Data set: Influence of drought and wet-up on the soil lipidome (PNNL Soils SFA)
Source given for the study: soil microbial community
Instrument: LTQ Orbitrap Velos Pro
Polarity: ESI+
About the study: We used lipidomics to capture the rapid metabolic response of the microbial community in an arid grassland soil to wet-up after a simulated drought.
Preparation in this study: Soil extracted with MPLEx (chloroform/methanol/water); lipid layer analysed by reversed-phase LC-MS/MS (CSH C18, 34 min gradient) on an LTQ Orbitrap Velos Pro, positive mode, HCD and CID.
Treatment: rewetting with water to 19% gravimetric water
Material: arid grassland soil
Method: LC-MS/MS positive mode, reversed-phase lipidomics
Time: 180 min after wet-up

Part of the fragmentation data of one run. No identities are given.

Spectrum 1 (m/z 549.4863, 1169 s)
135.1435 | 4
219.2125 | 5
237.1517 | 32
239.2172 | 16
293.2130 | 6
299.2924 | 6
341.2882 | 11
345.3216 | 4
357.2171 | 11
413.2745 | 13
425.3233 | 15
475.4025 | 9
480.7273 | 5
481.4418 | 100
493.3862 | 7
530.7576 | 11
531.5204 | 57
532.5504 | 6

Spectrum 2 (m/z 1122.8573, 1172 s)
558.4129 | 3
559.5314 | 6
637.6505 | 9
651.7396 | 3
669.6906 | 18
684.5381 | 3
687.7047 | 35
701.5916 | 4
719.6075 | 100
720.6819 | 2
751.7173 | 60
765.7003 | 8
782.7874 | 7
783.7574 | 30
1046.6716 | 3
1086.8917 | 7
1104.9034 | 25
1122.8594 | 71

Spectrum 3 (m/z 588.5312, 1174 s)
163.1598 | 1
191.1826 | 2
283.2577 | 2
320.3788 | 1
342.3181 | 2
352.3824 | 1
360.3230 | 2
378.4140 | 2
420.4439 | 1
422.4654 | 1
475.4881 | 4
493.4938 | 2
534.5301 | 14
552.5330 | 34
569.5959 | 10
570.5617 | 100
571.5349 | 3

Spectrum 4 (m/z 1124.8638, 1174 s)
671.7255 | 13
685.6915 | 13
688.7159 | 30
689.6534 | 32
702.6591 | 20
719.6953 | 24
720.6193 | 53
721.7441 | 100
751.6470 | 13
752.6367 | 46
753.7564 | 79
783.8741 | 26
784.7829 | 29
785.6313 | 49
1081.0731 | 12
1088.9497 | 35
1106.8756 | 95
1107.9434 | 18

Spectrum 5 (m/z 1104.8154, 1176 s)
1104.2173 | 11
1104.9447 | 100

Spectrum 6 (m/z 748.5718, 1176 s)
124.9995 | 2
184.0730 | 100
185.0765 | 25
186.0772 | 10
486.3784 | 3
498.3775 | 2
688.6443 | 2
706.6516 | 4

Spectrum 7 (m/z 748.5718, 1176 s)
183.9961 | 100
184.9691 | 27
186.0115 | 11
468.4310 | 4
480.4327 | 4
484.3838 | 3
486.3718 | 14
498.4041 | 11
568.5964 | 4
586.5735 | 3
593.5043 | 7
687.6667 | 3
688.6520 | 5
705.6380 | 3
706.7068 | 29
712.7613 | 4
729.6719 | 6
730.7152 | 39

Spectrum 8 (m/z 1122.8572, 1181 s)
537.6109 | 5
558.3293 | 17
559.5076 | 7
627.5496 | 6
637.6144 | 6
643.2685 | 5
661.3910 | 18
669.5614 | 23
687.6663 | 27
719.6444 | 100
733.6163 | 7
751.7498 | 52
783.8801 | 41
798.5620 | 6
892.9210 | 5
908.7410 | 5
1079.0349 | 13
1104.8990 | 23

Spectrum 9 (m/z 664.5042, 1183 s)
136.0614 | 100
137.0648 | 25
138.0628 | 1
138.0676 | 1
664.5038 | 48

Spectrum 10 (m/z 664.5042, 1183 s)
135.9677 | 100
136.9842 | 37
138.0040 | 2
264.2773 | 3
300.2738 | 4
366.4144 | 3
383.3379 | 4
408.3197 | 2
455.3912 | 2
509.5904 | 6
528.5223 | 4
529.5227 | 3
591.5285 | 10
607.5270 | 2
608.4853 | 6
628.6774 | 5
645.7279 | 10
646.6433 | 57

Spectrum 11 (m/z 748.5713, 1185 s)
184.0729 | 100
185.0766 | 23
186.0772 | 9
486.3787 | 3
498.3776 | 5

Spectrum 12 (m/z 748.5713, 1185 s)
183.9940 | 100
184.9806 | 28
185.9718 | 12
378.2932 | 3
468.3411 | 14
480.3259 | 13
486.3642 | 21
498.3710 | 46
500.4182 | 3
568.6023 | 5
586.4878 | 8
593.5050 | 6
688.6385 | 3
706.7345 | 7
712.7333 | 3
716.4382 | 3
729.7518 | 5
730.6469 | 35

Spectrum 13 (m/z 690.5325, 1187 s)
162.0756 | 1
164.0131 | 100
184.0483 | 2
417.4374 | 1
535.5444 | 3
549.4578 | 77
550.1844 | 1
654.6235 | 2
655.5572 | 1
662.6105 | 1
671.5887 | 5
672.5862 | 16
673.5948 | 3

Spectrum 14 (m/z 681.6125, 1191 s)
338.2767 | 100
339.2511 | 14
356.2907 | 6
366.3029 | 6
380.3024 | 5
397.3497 | 21
398.3948 | 4
425.4908 | 2
622.6757 | 5
623.7092 | 2
645.6579 | 4
662.7332 | 7
663.6731 | 27
664.6132 | 2

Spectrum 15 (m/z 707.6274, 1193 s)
184.0346 | 6
338.2684 | 2
366.3023 | 100
367.3101 | 15
378.3184 | 3
384.2783 | 6
406.3495 | 2
425.4102 | 22
426.4081 | 4
566.5858 | 3
648.6492 | 4
688.8002 | 2
689.6619 | 6

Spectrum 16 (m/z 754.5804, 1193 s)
104.1066 | 4
119.9240 | 1
150.1348 | 2
164.8490 | 2
184.0729 | 100
196.8156 | 2
354.3746 | 3
440.4116 | 2
556.5193 | 2
565.2742 | 1
613.5172 | 3
675.0392 | 2
704.6494 | 4
718.6656 | 6
722.6663 | 9
736.6808 | 21

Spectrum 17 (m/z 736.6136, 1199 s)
184.0730 | 19
185.0765 | 4
236.1487 | 5
259.2411 | 2
276.2680 | 17
280.2627 | 7
368.3879 | 2
369.3910 | 2
376.3194 | 2
454.3516 | 6
472.3622 | 24
482.3833 | 5
500.3935 | 27
510.5019 | 3
526.4966 | 3
538.4965 | 6
556.5072 | 2
736.6067 | 100

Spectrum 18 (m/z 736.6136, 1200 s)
184.0041 | 12
276.2420 | 7
368.3948 | 18
369.3813 | 16
394.3336 | 8
454.3611 | 32
455.4053 | 7
472.3806 | 82
473.4089 | 17
482.4213 | 34
483.3942 | 9
500.3915 | 100
501.3841 | 23
538.5280 | 47
556.5240 | 80
558.5504 | 18
574.5199 | 29
718.6309 | 10

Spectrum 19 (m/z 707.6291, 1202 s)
166.0111 | 19
184.0471 | 4
364.3292 | 5
366.3325 | 100
367.3249 | 15
377.3488 | 25
378.3336 | 12
384.3371 | 7
395.3422 | 15
406.3514 | 9
425.4077 | 21
426.4089 | 4
552.6044 | 5
564.5315 | 3
566.5634 | 9
648.7347 | 6
688.7626 | 3
689.6465 | 21

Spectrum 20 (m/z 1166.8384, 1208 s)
496.4141 | 1
592.3707 | 5
625.3806 | 7
643.4160 | 54
657.4487 | 3
661.4161 | 100
662.2883 | 1
675.4490 | 7
679.4433 | 2
983.8287 | 2
1001.7825 | 5
1148.2788 | 1
1148.9092 | 21
1166.8481 | 3

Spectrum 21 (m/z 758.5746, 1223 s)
160.0396 | 2
170.0321 | 4
183.9879 | 12
188.0493 | 3
205.9905 | 100
325.2474 | 1
456.2774 | 6
490.4048 | 2
530.3315 | 7
535.5286 | 8
589.6530 | 7
603.5906 | 2
671.6542 | 2
698.6493 | 2
712.7827 | 1
722.8019 | 1
739.6642 | 3
740.6781 | 12

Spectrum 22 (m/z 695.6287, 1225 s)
338.2837 | 4
366.2872 | 100
367.2767 | 9
384.3220 | 6
394.3258 | 11
425.3786 | 22
426.4305 | 3
453.5036 | 2
554.6697 | 3
636.5950 | 5
653.6365 | 4
659.6281 | 3
676.6434 | 11
677.6459 | 31
678.5728 | 2

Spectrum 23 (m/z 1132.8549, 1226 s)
427.3662 | 1
478.3907 | 2
496.4763 | 2
558.4308 | 6
591.4282 | 7
609.4045 | 45
627.4087 | 100
628.2631 | 1
645.4990 | 3
801.8185 | 1
920.8226 | 1
983.8329 | 4
1001.9685 | 5
1019.9604 | 1
1096.8171 | 1
1114.8667 | 24

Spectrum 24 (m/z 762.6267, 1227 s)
184.0681 | 13
185.1721 | 3
236.1424 | 4
480.4709 | 34
481.4594 | 4
482.4868 | 33
483.4836 | 2
498.4610 | 73
499.5700 | 7
500.4731 | 100
501.5365 | 9
591.6421 | 1
607.7091 | 3
702.8027 | 2
719.8315 | 5
720.8704 | 9
743.7271 | 6
744.7359 | 13

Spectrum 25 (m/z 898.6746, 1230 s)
232.0356 | 5
318.2304 | 2
336.1357 | 100
354.1221 | 45
607.4696 | 2
720.7133 | 2
794.7174 | 1
818.8568 | 1
862.6370 | 1
880.7130 | 17
881.7515 | 2

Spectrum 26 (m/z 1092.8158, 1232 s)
1092.2605 | 74
1092.9674 | 100

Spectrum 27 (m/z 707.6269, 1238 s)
184.0174 | 10
338.3027 | 2
352.3115 | 9
366.3233 | 100
367.3174 | 7
384.3366 | 4
411.4155 | 3
425.4143 | 22
426.4083 | 2
551.6050 | 3
552.5720 | 13
566.6068 | 2
648.6318 | 5
688.7573 | 6
689.6953 | 12

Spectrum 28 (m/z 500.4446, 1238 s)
149.1572 | 6
163.0694 | 8
177.1470 | 3
191.1160 | 12
217.1360 | 4
231.1837 | 5
255.1663 | 4
259.1333 | 4
273.1053 | 7
290.2612 | 5
435.4684 | 4
447.4123 | 6
455.3893 | 27
464.4107 | 10
465.4356 | 8
472.4627 | 4
482.3996 | 100
483.4062 | 17

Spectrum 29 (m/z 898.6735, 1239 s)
232.0098 | 6
318.1780 | 2
336.1073 | 100
354.1423 | 44
607.3486 | 6
720.6984 | 1
862.7000 | 1
880.6628 | 19
881.6137 | 2

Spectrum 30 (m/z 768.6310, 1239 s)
144.1015 | 1
162.1121 | 1
184.0730 | 18
236.1487 | 4
274.0682 | 1
382.2950 | 1
454.3517 | 4
469.3629 | 1
472.3632 | 1
482.3836 | 5
487.3736 | 2
497.4313 | 1
500.3937 | 43
501.3965 | 1
504.3888 | 10
523.4716 | 1
736.6069 | 7
768.6356 | 100

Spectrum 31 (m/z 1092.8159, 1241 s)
1092.1663 | 13
1092.8857 | 100

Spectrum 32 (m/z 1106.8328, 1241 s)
1105.8339 | 16
1106.1272 | 1
1106.2322 | 1
1106.3461 | 1
1106.4474 | 1
1106.8317 | 100
1107.2384 | 1

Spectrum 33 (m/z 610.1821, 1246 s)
147.0654 | 8
149.0446 | 10
207.0320 | 1
221.0840 | 32
225.0424 | 1
239.0944 | 6
266.9986 | 17
281.0505 | 23
285.0089 | 14
299.0611 | 9
326.9651 | 4
341.0171 | 1
344.9758 | 2
355.0692 | 100
400.9839 | 16
415.0359 | 10
418.9949 | 3
489.0542 | 2

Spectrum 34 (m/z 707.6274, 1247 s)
184.0284 | 6
338.2920 | 5
366.3090 | 100
367.2978 | 17
384.3203 | 4
425.4117 | 21
426.4067 | 5
552.5855 | 8
566.5815 | 6
648.5034 | 5
649.6406 | 2
688.6772 | 3
689.6560 | 10
690.5807 | 1

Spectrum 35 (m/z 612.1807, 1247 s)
147.0654 | 11
149.0446 | 15
221.0841 | 38
222.0844 | 11
223.0806 | 17
266.9987 | 15
268.9958 | 11
281.0505 | 20
282.0510 | 8
283.0478 | 17
285.0089 | 13
287.0063 | 10
299.0611 | 7
355.0695 | 61
356.0701 | 37
357.0673 | 100
402.9818 | 19
417.0343 | 13

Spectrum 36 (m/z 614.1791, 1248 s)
147.0653 | 10
149.0446 | 14
221.0839 | 26
222.0843 | 13
223.0805 | 28
266.9986 | 8
268.9956 | 15
281.0507 | 8
283.0474 | 24
287.0058 | 13
355.0692 | 21
356.0699 | 25
357.0669 | 100
358.0671 | 45
359.0645 | 60
402.9814 | 12
404.9790 | 15
419.0321 | 9

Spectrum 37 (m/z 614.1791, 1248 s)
221.0190 | 3
221.9901 | 2
223.0956 | 3
280.9918 | 2
283.0556 | 6
284.0151 | 2
355.0592 | 17
356.0643 | 26
357.0518 | 100
358.0526 | 50
359.0119 | 68
372.2271 | 2
373.0802 | 6
374.1074 | 2
375.0558 | 4
581.0977 | 10
596.5017 | 2
597.1244 | 6

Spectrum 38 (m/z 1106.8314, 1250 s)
1105.9639 | 21
1106.8821 | 100

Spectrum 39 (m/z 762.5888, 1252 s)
183.9664 | 100
184.9784 | 23
185.9894 | 7
480.4688 | 4
482.3839 | 2
498.4774 | 5
500.3850 | 5
523.3369 | 1
524.4049 | 1
743.6262 | 1
744.6918 | 6

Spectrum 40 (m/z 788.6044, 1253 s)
183.9763 | 100
184.9948 | 28
186.0000 | 11
523.4175 | 2
524.4578 | 1
770.7029 | 7

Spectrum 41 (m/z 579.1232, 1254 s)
221.0750 | 25
221.9711 | 8
223.1791 | 12
280.9575 | 12
282.1179 | 4
282.9996 | 5
300.3517 | 4
308.3328 | 7
315.3042 | 7
325.3513 | 5
355.1775 | 25
356.1243 | 5
357.1443 | 40
417.1805 | 18
491.0480 | 21
523.3326 | 4
560.5717 | 100
561.5099 | 42

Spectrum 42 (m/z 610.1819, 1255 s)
147.0655 | 8
149.0447 | 10
207.0321 | 1
221.0842 | 33
225.0428 | 1
239.0946 | 6
266.9988 | 17
281.0507 | 23
285.0091 | 14
299.0613 | 9
326.9654 | 3
341.0181 | 1
344.9763 | 2
355.0695 | 100
400.9843 | 16
415.0360 | 9
418.9949 | 3
489.0553 | 2

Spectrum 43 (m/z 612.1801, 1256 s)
147.0654 | 11
149.0446 | 14
221.0840 | 35
222.0846 | 11
223.0805 | 16
266.9986 | 17
268.9959 | 11
281.0503 | 18
283.0475 | 16
285.0089 | 13
287.0061 | 10
299.0613 | 7
301.0583 | 7
355.0694 | 62
356.0702 | 37
357.0672 | 100
402.9818 | 20
417.0339 | 12

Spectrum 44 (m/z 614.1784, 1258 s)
221.0453 | 3
222.0781 | 3
222.9962 | 4
268.9338 | 2
281.9525 | 3
282.9468 | 6
283.9689 | 2
355.0032 | 22
356.0264 | 25
357.0308 | 100
358.0360 | 50
358.9974 | 74
373.0515 | 6
374.1400 | 3
375.0757 | 5
493.0290 | 2
581.0320 | 13
597.0765 | 7

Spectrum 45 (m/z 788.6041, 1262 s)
184.0347 | 100
185.0255 | 32
186.0369 | 10
506.4981 | 2
523.5039 | 2
524.4672 | 3
626.6944 | 1
770.8283 | 4

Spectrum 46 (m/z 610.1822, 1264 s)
147.0653 | 8
149.0446 | 10
207.0317 | 1
221.0840 | 34
225.0428 | 1
239.0944 | 6
266.9985 | 17
281.0504 | 22
285.0089 | 14
299.0610 | 9
326.9649 | 4
341.0171 | 1
344.9760 | 2
355.0692 | 100
400.9840 | 14
415.0357 | 10
418.9945 | 3
489.0539 | 2

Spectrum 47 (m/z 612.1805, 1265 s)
147.0653 | 13
149.0446 | 14
221.0837 | 41
222.0834 | 10
223.0802 | 15
266.9983 | 15
268.9953 | 12
281.0503 | 20
282.0508 | 8
283.0474 | 17
285.0087 | 13
287.0061 | 9
299.0606 | 8
355.0690 | 63
356.0698 | 38
357.0665 | 100
402.9817 | 18
417.0339 | 12

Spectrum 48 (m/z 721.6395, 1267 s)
184.0422 | 33
185.0252 | 3
352.2968 | 9
366.3417 | 4
380.3589 | 100
381.3540 | 7
398.3176 | 6
439.4153 | 21
440.4252 | 2
565.6762 | 2
566.5994 | 4
661.5674 | 2
662.6735 | 4
702.7567 | 4
703.7300 | 6

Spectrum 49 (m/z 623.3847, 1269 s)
337.3195 | 1
338.3257 | 1
399.1353 | 4
455.1968 | 25
511.2592 | 100
567.3218 | 24
588.5538 | 3
623.3926 | 2

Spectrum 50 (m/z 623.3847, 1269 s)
511.2913 | 11
567.3192 | 100
568.0945 | 2
605.6451 | 7
606.6020 | 18

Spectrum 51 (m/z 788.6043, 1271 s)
184.0229 | 100
184.9892 | 30
185.9917 | 12
506.5023 | 2
523.2927 | 1
524.4227 | 2
546.4242 | 2
564.3575 | 4
663.6566 | 2
770.6562 | 8

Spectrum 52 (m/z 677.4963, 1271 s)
110.0343 | 1
136.0614 | 11
137.0648 | 1
151.0609 | 100
677.5055 | 11

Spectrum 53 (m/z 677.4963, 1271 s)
150.9851 | 100
379.3507 | 3
397.3803 | 2
409.1843 | 1
421.3880 | 1
423.3937 | 2
522.5300 | 1
536.6636 | 4
619.5360 | 1
633.7159 | 2
634.5943 | 1
640.4893 | 1
641.6072 | 1
658.5971 | 11
659.5908 | 15
660.5742 | 2

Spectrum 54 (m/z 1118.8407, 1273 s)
99.0435 | 1
111.0436 | 1
115.0750 | 1
143.0700 | 5
175.0961 | 1
638.6232 | 1
1118.8422 | 100

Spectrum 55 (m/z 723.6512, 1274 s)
380.4675 | 91
381.4308 | 100
382.4172 | 9
398.4102 | 6
399.4427 | 6
439.5271 | 17
440.5080 | 27
663.8211 | 7

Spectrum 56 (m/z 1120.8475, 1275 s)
111.0437 | 1
143.0700 | 2
1120.8456 | 100

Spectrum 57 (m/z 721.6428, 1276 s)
366.3864 | 3
378.4462 | 2
380.4114 | 100
381.4006 | 22
398.4026 | 6
439.5151 | 21
440.4976 | 6
662.7134 | 5
663.6985 | 2

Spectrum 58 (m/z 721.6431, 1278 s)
184.0849 | 2
265.3009 | 1
366.3598 | 4
378.3583 | 3
380.3544 | 100
381.3418 | 23
398.3560 | 7
399.3548 | 2
439.4150 | 22
440.4036 | 5
662.6339 | 4
663.7158 | 2

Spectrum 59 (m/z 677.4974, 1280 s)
150.9706 | 100
351.2625 | 2
379.3037 | 11
397.2863 | 4
411.2701 | 1
522.5749 | 2
536.6010 | 3
617.5499 | 2
621.3876 | 2
633.5972 | 2
634.6010 | 1
640.6104 | 2
641.6809 | 3
645.4935 | 2
649.6547 | 3
658.6898 | 17
659.6404 | 37
660.7305 | 2

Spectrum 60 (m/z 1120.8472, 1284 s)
1120.2397 | 44
1120.9797 | 100
